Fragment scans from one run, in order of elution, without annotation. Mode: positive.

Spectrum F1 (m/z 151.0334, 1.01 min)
128.018 100
118.034 88
105.003 78
86.993 67
146.030 59
123.013 50
66.020 43
110.009 40
68.983 31
100.024 27
106.003 19
147.029 19
111.006 15
112.006 15
148.030 11
84.958 11
102.023 10
82.014 10
68.935 9
105.032 9
106.968 9
125.126 9
69.936 9
96.986 8
51.942 8
82.025 8
103.966 7
129.027 6
63.928 5

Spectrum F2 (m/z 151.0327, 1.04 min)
118.035 100
128.019 77
123.013 69
105.002 65
146.029 56
86.994 36
110.009 31
106.003 26
82.015 25
100.024 21
68.980 21
119.036 20
124.013 15
67.019 15
96.987 13
147.030 12
129.019 11
111.009 11
125.011 9
70.978 8
98.999 7
66.021 7
100.010 7
112.965 6
107.000 6
122.859 6
87.994 6
101.025 5
102.023 5
130.016 5
120.033 5
106.030 4
112.004 4

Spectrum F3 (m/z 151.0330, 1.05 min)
105.004 100
118.035 88
146.030 76
100.025 70
128.019 53
123.015 51
86.992 47
66.019 42
110.009 31
82.013 20
119.037 20
67.021 17
83.015 13
68.982 12
106.003 12
68.951 12
124.018 11
147.033 10
145.021 7
120.032 6
45.034 6
132.098 6
101.024 6
102.026 6
85.054 6
96.991 6
146.053 5
130.018 5
147.150 5
127.932 5
70.065 4
129.022 4
111.010 4
147.058 3
87.996 3

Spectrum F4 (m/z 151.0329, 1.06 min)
105.004 100
123.013 73
118.035 72
86.992 65
128.019 63
146.029 57
110.008 36
68.982 32
129.021 31
100.024 25
82.014 18
147.029 16
100.008 10
63.937 10
124.011 10
66.019 9
87.997 9
112.004 8
81.900 7
148.026 7
61.001 7
67.936 7
68.941 7
111.026 7
69.982 7
80.048 7
84.010 6
96.988 6
129.045 6
102.024 6
70.978 5
83.012 5
107.002 5
67.020 5
59.998 5
106.004 4

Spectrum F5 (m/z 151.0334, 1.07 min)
118.035 100
105.003 99
86.993 86
123.014 80
146.031 79
128.019 62
82.014 54
110.010 45
100.023 44
112.008 21
66.018 19
102.022 16
72.051 15
88.991 13
101.022 13
86.876 11
128.950 11
48.060 11
97.988 11
147.004 11
66.943 10
106.008 10
147.032 9
119.036 8
124.014 8
129.018 7
111.008 6
120.033 6
68.987 5
84.010 5
107.895 5

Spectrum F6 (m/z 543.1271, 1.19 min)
543.132 100
322.874 7
126.926 5
351.057 5
386.881 5
540.273 3

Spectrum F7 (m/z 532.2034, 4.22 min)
191.070 100
85.027 18
189.054 16
192.073 16
317.101 13
145.047 12
163.058 12
353.128 12
85.042 11
115.038 11
163.078 10
215.070 8
236.850 8
256.071 8
152.927 7
363.900 7
173.057 6
191.241 6
185.117 5

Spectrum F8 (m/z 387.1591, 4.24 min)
387.162 100
225.107 7
366.353 4

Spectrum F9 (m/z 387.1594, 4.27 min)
387.163 100
199.973 11
164.931 9
213.067 7
105.042 5
365.375 5
275.115 4

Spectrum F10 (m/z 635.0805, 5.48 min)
343.999 100
345.004 84
482.027 31
483.042 27
361.999 14
301.984 13
302.995 13
317.003 13
347.006 12
497.034 12
501.046 11
497.062 10
343.836 10
299.002 10
223.973 9
349.003 9
124.048 8
314.990 8
277.001 8
326.992 8
500.037 7
463.026 7
329.003 7
328.004 7
340.002 7
375.019 7
496.054 7
326.010 7
346.008 7
341.004 6
386.031 6
478.038 6
237.956 6
264.030 6
498.052 6
233.970 6

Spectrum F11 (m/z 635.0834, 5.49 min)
343.996 100
344.999 67
301.989 27
483.032 23
482.037 17
314.999 16
326.991 15
204.964 14
500.044 13
344.036 13
497.061 13
119.023 12
330.989 12
341.998 12
481.027 11
496.047 10
123.043 10
234.981 10
222.963 10
346.013 10
341.978 10
635.076 9
239.036 9
295.027 9
206.968 9
455.028 9
498.091 8
213.997 8
501.029 8
316.000 7
324.002 7
334.006 7
285.990 7
299.973 7
324.985 7
211.973 7

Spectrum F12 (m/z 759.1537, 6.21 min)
302.995 100
407.043 71
341.011 52
597.105 36
436.057 35
598.100 32
305.011 26
408.043 23
278.996 21
406.040 21
435.055 19
273.989 18
409.042 16
329.012 16
234.989 14
371.022 13
260.984 13
303.998 13
274.999 11
158.973 10
154.949 10
272.991 10
311.003 10
244.979 10
300.997 10
342.017 10
759.154 10
271.984 9
264.008 9
321.010 9
437.054 9
597.290 9
174.967 9
343.011 9
332.028 8
340.022 8

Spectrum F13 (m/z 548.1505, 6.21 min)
372.097 100
99.044 28
229.016 28
85.028 24
97.028 22
277.067 22
145.048 19
219.014 18
373.104 18
247.025 16
190.874 15
391.068 14
227.008 11
98.994 11
228.014 11
201.021 11
285.008 10
318.045 10
263.023 9
176.041 9
191.075 9
101.020 8
264.033 8
301.043 8
91.041 8
237.022 8
314.035 8
392.062 8
229.087 7
259.055 7
302.044 7
144.983 7
307.059 7
283.051 7
97.042 6
160.028 6

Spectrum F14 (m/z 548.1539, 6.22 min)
372.095 100
277.064 26
85.028 26
97.028 17
247.027 15
229.016 14
409.077 11
201.004 8
69.032 7
87.046 5
89.025 5
201.023 5
391.073 5
196.039 5
45.032 5
245.011 5
335.060 5
98.974 5
226.997 5
182.997 5
207.069 4
283.043 4
83.015 4
253.026 4
265.037 4
73.028 4
145.051 4
116.987 4
251.051 4
239.003 4
300.076 4
199.007 4
84.959 3
191.069 3
229.046 3
373.102 3

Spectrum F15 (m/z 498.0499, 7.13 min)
303.053 100
377.019 24
341.001 16
360.005 14
304.053 13
448.031 12
325.037 10
305.055 10
402.022 10
359.011 9
291.172 9
457.006 8
349.065 7
420.038 7
450.032 7
377.304 6
229.047 5
438.117 5

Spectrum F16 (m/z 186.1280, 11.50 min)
61.011 100
79.022 31
46.065 25
90.949 17
153.953 17
55.934 15
117.980 15
171.908 12
88.022 12
129.947 12
181.954 12
119.975 11
95.015 11
108.051 11
145.103 11
146.965 10
182.133 10
121.100 9
103.949 9
107.052 9
89.042 8
56.942 8
88.950 8
155.975 8
100.929 8
62.008 7
89.937 7
127.096 7
92.899 7
63.008 6
80.022 6
136.950 6
71.930 5
107.950 5
91.955 5
114.970 5

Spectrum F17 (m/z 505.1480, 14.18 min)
343.097 100
344.102 31
345.104 11
315.102 10
274.843 6
249.835 4
142.956 4
326.210 4
297.073 4
315.977 3
505.147 3
311.199 3
346.242 3
343.150 3
344.137 3
445.067 3
299.103 2
329.078 2

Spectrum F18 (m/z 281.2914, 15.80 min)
281.295 100
97.075 41
84.067 19
249.784 17
71.087 12
237.231 10
209.203 10
225.115 10
251.251 9
161.094 8
98.086 8
261.991 8
78.983 7
73.935 7
99.081 6
139.122 5

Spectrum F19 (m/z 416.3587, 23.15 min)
151.075 100
416.360 18
191.110 15
214.108 13
177.093 11
144.095 10
165.996 10
146.072 9
205.155 8
164.089 8
162.069 8
57.067 7
79.054 7
137.059 7
277.071 7
152.088 7
135.046 7
119.056 6
123.080 6
267.833 6
149.096 5
150.064 5
241.049 5
333.148 5
263.244 5
124.085 5
81.071 5
205.124 5
337.161 5
159.011 4
206.999 4

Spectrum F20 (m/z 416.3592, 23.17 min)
151.075 100
416.361 18
162.072 17
149.023 12
151.146 11
135.121 10
111.121 10
109.098 8
177.096 8
277.291 8
150.066 7
107.048 7
149.095 7
163.110 7
205.122 7
178.093 7
253.091 7
275.160 7
83.083 6
236.891 6
145.963 6
197.003 6
164.084 6
410.881 5
123.074 5
152.996 5
91.053 5
183.027 5
191.107 5
148.986 5
105.069 4
352.976 4

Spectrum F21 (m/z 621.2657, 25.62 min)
561.252 100
621.270 77
562.252 50
533.248 21
473.198 20
534.256 18
447.224 16
561.305 13
474.210 12
476.244 11
475.215 10
111.047 10
448.228 10
593.272 8
156.050 8
419.231 8
433.193 8
509.036 8
402.496 8
594.274 7
446.213 7
472.187 7
476.206 7
97.103 6
247.137 6
434.210 6
475.262 6
506.236 6
473.239 6
403.160 6
264.115 6
417.164 6
487.214 6
503.242 6
401.199 6
619.537 6

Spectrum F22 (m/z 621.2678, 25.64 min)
561.252 100
621.273 59
562.257 19
533.258 16
475.210 11
505.218 8
448.219 8
474.204 7
487.225 7
460.233 5
423.711 5
501.240 5
434.209 5
535.236 5
518.236 4
563.269 4
590.265 4
111.116 4
502.240 4
561.463 4
109.100 4
135.135 4
447.225 4
594.267 4
487.294 4
473.196 3
479.238 3
490.244 3
534.250 3
589.237 3
434.270 3
473.236 3
422.039 3
532.207 3
562.381 3
149.133 3

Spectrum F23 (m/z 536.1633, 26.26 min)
281.050 100
147.065 43
282.279 30
282.051 29
503.105 24
73.046 23
167.055 22
221.081 20
283.044 18
415.039 17
207.031 15
265.018 15
149.045 15
299.060 15
300.066 13
91.058 12
341.018 11
281.295 10
505.104 10
326.965 10
266.022 10
148.063 9
355.070 9
134.112 8
504.113 7
520.127 7
93.070 6
327.965 6
359.030 6
151.050 6
283.284 6
406.250 6
209.042 6
536.166 6
295.690 5
519.141 5

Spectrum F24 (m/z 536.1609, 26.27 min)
281.049 100
149.044 50
299.061 37
282.278 32
503.105 31
282.052 29
73.047 24
326.968 24
147.066 23
207.033 17
221.083 15
283.049 14
167.055 11
281.292 10
505.102 9
344.976 9
519.136 9
283.279 8
536.169 8
359.028 7
265.020 7
301.069 7
299.295 7
504.111 7
415.035 7
520.137 7
300.061 6
73.062 6
108.007 6
324.987 6
91.056 6
151.047 5
266.026 5
165.088 5
239.097 5
262.161 5

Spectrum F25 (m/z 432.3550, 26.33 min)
151.075 100
191.106 15
152.079 15
432.356 15
123.078 7
177.089 6
122.072 5
430.376 5
205.124 5
150.067 5
165.091 5
81.070 4
109.065 4
95.084 3
137.056 3
167.071 3
189.089 3
83.084 3
123.116 3
130.875 3
166.095 3
413.346 3
108.056 2
163.072 2
111.114 2
85.046 2
97.103 2
179.017 2
110.150 2
137.094 2
55.053 2
121.067 2
79.053 2
139.146 2
71.085 2
111.044 2

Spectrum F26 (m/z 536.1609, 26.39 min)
281.051 100
299.061 92
147.065 79
73.047 61
282.279 47
167.055 38
149.044 35
282.051 35
503.106 32
283.045 24
300.064 24
326.963 23
519.140 21
505.105 19
221.087 18
265.019 16
521.137 15
504.107 15
223.063 14
301.058 13
415.037 12
327.960 10
74.049 10
536.158 10
299.306 9
298.079 9
341.018 9
416.033 8
91.063 8
520.137 8
239.095 7
344.983 7
149.063 7
226.032 6
148.068 5
264.865 5

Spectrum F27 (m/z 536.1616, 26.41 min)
281.051 100
147.066 44
299.061 41
73.047 29
282.278 28
503.109 25
149.045 21
167.057 17
326.967 15
282.050 12
300.064 12
504.107 11
265.017 10
281.294 10
207.032 10
221.083 10
415.038 8
239.094 8
416.037 8
91.058 8
283.282 8
301.061 7
283.048 7
223.064 7
519.138 7
266.999 7
341.017 7
505.104 7
536.165 6
150.047 5
328.957 5
344.974 4
521.135 4
285.012 4
522.136 4
520.147 4

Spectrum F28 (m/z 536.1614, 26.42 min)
281.051 100
147.065 68
282.279 51
149.045 50
503.109 43
73.047 36
299.062 36
282.052 23
415.039 22
301.059 15
167.055 15
520.147 14
283.045 14
504.105 14
519.134 13
300.062 12
225.038 11
281.296 11
536.166 10
265.022 10
221.085 10
505.105 10
283.280 9
91.056 9
223.061 8
326.969 8
521.130 8
344.974 7
299.304 7
416.042 6
417.027 6
327.967 6
342.015 6
150.045 6
207.030 6
208.032 5

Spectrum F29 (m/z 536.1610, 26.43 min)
281.050 100
147.065 58
299.061 45
73.047 38
149.045 34
503.108 30
282.277 29
282.051 25
167.055 19
326.966 17
519.135 15
91.056 15
207.031 14
504.106 14
265.020 13
415.036 11
221.085 11
300.062 10
341.019 10
505.108 9
283.044 8
344.972 8
281.296 8
284.038 8
521.132 7
148.070 7
74.045 6
416.037 6
225.045 6
165.078 6
324.993 5
283.284 5
239.097 5
520.144 4
223.064 4
227.042 4

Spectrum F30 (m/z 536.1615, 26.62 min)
282.279 100
281.050 81
147.065 55
73.047 45
299.061 43
282.049 30
503.108 30
149.046 24
504.114 19
221.085 16
167.054 15
300.064 13
150.045 12
299.302 12
207.032 12
283.047 12
416.037 12
265.018 11
266.025 9
344.976 9
505.104 8
415.037 8
341.022 8
223.062 8
74.047 8
519.142 7
520.143 7
225.042 7
301.065 7
148.066 7
222.082 7
327.967 7
281.295 6
57.071 6
536.168 6
326.965 5

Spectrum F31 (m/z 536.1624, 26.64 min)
281.050 100
282.279 73
503.109 48
73.047 35
282.053 34
147.064 33
149.043 33
283.282 21
299.063 21
415.037 21
326.965 21
91.056 19
281.298 17
283.046 15
505.109 14
519.141 14
504.118 13
300.063 11
416.036 10
167.056 10
341.016 10
299.311 9
221.085 9
265.019 9
61.075 8
536.165 8
165.075 7
344.980 7
506.106 7
160.103 6
222.085 6
166.931 6
249.060 6
267.005 6
148.065 5
203.946 5

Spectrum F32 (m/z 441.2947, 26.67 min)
441.295 100
91.056 12
182.170 11
421.356 11
181.023 10
119.084 10
99.081 10
439.380 10
151.026 9
315.156 9
385.321 9
76.073 9
123.114 9
287.145 8
235.210 8
206.166 8
255.211 8
125.136 7
344.265 7
69.044 7
99.043 7
121.108 7
107.083 7
201.164 7
386.254 7
165.161 7
229.198 7
239.150 7
401.756 6
187.146 6
395.189 6
118.967 6
244.729 6
286.064 6
191.180 6
341.346 5

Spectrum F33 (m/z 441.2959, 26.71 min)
441.293 100
111.080 11
423.355 11
421.353 10
133.088 9
175.147 9
125.100 8
83.084 8
81.017 7
90.063 7
189.165 7
215.174 7
119.087 7
203.180 7
235.202 7
149.132 6
118.093 6
237.147 6
362.915 6
69.044 6
201.167 6
439.356 6
216.978 6
69.070 5
89.064 5
85.006 5
171.097 5
97.101 5
119.071 5
133.103 5
212.159 5
239.824 5
192.186 5
289.109 5
240.026 5
317.276 5

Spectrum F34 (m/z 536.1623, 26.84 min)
282.278 100
281.050 77
149.045 46
147.066 43
299.062 20
503.106 20
73.046 17
282.051 17
91.057 16
299.309 16
504.109 16
283.046 12
281.295 10
300.062 10
221.083 9
519.135 9
326.964 9
416.032 8
415.041 7
505.107 7
103.014 7
75.046 7
263.255 6
521.137 6
282.090 6
284.026 6
150.051 6
81.069 6
266.018 6
331.214 6
99.043 5
195.121 5
277.137 5
297.080 5
346.975 5
397.301 5

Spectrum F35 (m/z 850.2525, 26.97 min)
355.069 100
371.103 48
356.070 45
372.101 39
223.060 31
446.120 29
341.018 28
73.047 26
357.060 24
373.097 23
445.116 23
359.031 22
297.079 18
285.005 16
281.052 15
374.100 13
283.047 11
577.128 11
167.052 11
267.005 10
299.059 10
282.051 10
284.276 10
342.012 9
429.085 9
357.088 9
503.113 9
343.020 9
667.170 9
350.177 9
361.026 9
850.247 9
150.045 8
221.083 8
147.062 7
287.009 7

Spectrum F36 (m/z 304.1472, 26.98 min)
237.119 100
244.130 35
230.130 16
186.070 15
193.076 13
245.131 11
258.123 11
200.083 11
170.085 10
194.082 10
107.071 9
163.114 8
215.083 7
155.073 7
213.088 7
238.121 7
192.067 7
259.123 7
109.100 6
206.081 6
296.105 6
266.138 6
209.103 6
226.081 6
117.063 6
207.071 6
215.111 6
201.071 6
208.105 5
257.104 5
235.122 5
207.090 5
180.082 5
188.084 5
193.943 5
220.097 5

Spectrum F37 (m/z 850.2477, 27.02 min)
355.070 100
356.071 53
371.101 49
281.052 35
73.046 28
341.016 25
223.062 23
445.117 20
149.047 19
266.998 18
429.087 17
297.079 16
342.018 16
285.014 13
221.082 13
373.094 12
300.059 12
299.060 11
282.053 11
91.058 10
224.065 10
372.098 10
357.070 10
343.018 9
283.054 8
519.146 8
147.068 8
390.119 8
298.080 8
815.211 7
267.998 6
579.105 6
286.015 6
92.062 6
446.118 6
341.131 6

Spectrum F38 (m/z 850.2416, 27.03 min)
355.069 100
371.101 57
223.062 41
281.051 35
266.999 32
445.122 30
299.062 28
356.071 27
341.017 24
357.069 20
429.092 18
73.046 17
267.996 14
342.014 13
147.065 13
372.100 13
373.092 12
282.050 11
359.024 11
221.086 11
285.014 10
222.086 9
225.046 9
343.013 9
224.063 8
415.035 8
446.115 8
850.241 8
447.112 8
519.137 8
286.010 7
448.114 7
520.143 7
298.082 6
297.081 6
577.131 6

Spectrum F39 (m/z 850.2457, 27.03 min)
355.072 100
371.101 89
223.064 45
356.070 38
285.012 34
357.066 33
445.118 31
281.050 29
73.046 27
341.014 25
147.067 24
429.091 23
359.031 18
297.081 18
372.101 17
149.045 16
299.064 15
850.253 14
224.063 12
343.015 11
446.122 11
207.031 10
221.082 10
373.103 10
282.045 9
389.111 9
374.101 8
342.020 8
358.061 8
298.084 8
225.057 8
816.216 8
430.090 7
447.119 7
223.259 7
448.119 7

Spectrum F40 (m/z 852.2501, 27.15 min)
355.069 100
356.068 51
371.101 49
281.050 34
357.069 29
445.119 25
299.067 24
223.066 23
372.104 23
73.046 18
297.082 16
359.031 16
341.019 15
446.123 15
266.999 15
285.007 15
373.096 14
429.085 13
167.054 10
342.021 10
268.003 10
224.065 10
344.018 9
168.061 9
447.123 8
519.141 8
415.038 8
207.029 8
837.877 7
221.088 7
282.060 7
850.263 7
287.007 7
286.007 7
328.959 6
343.008 6

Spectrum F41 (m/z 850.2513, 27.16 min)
355.070 100
371.098 79
341.014 49
223.063 48
445.121 26
356.071 22
359.026 20
357.069 18
207.033 17
281.049 17
147.064 17
266.998 16
73.046 16
372.103 16
429.088 14
283.045 14
503.110 13
239.093 13
282.050 13
74.047 12
297.091 12
373.104 12
149.045 11
342.023 11
298.085 11
446.126 10
206.825 10
328.967 9
360.024 8
850.259 7
150.048 7
372.171 7
519.139 7
300.067 7
225.072 7
429.134 7

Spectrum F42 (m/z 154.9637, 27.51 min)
71.929 100
148.975 66
55.934 21
88.950 18
105.019 17
90.944 16
130.965 15
72.936 13
112.955 12
70.942 12
84.971 11
128.940 11
69.932 9
100.953 9
107.948 9
99.936 9
132.956 9
126.975 8
110.948 8
100.933 8
119.947 7
76.878 7
126.953 7
91.051 6
118.933 6
98.946 5
141.947 5

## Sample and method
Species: Nepenthes x ventrata
Acquired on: Bruker Daltonics maXis series
Treatment: fed Drosophila melanogaster
Extract: polar (methanol buffer)
Method: diluted 1:10 injection, positive mode
Time: 72 h
Material: leaf blade
Project: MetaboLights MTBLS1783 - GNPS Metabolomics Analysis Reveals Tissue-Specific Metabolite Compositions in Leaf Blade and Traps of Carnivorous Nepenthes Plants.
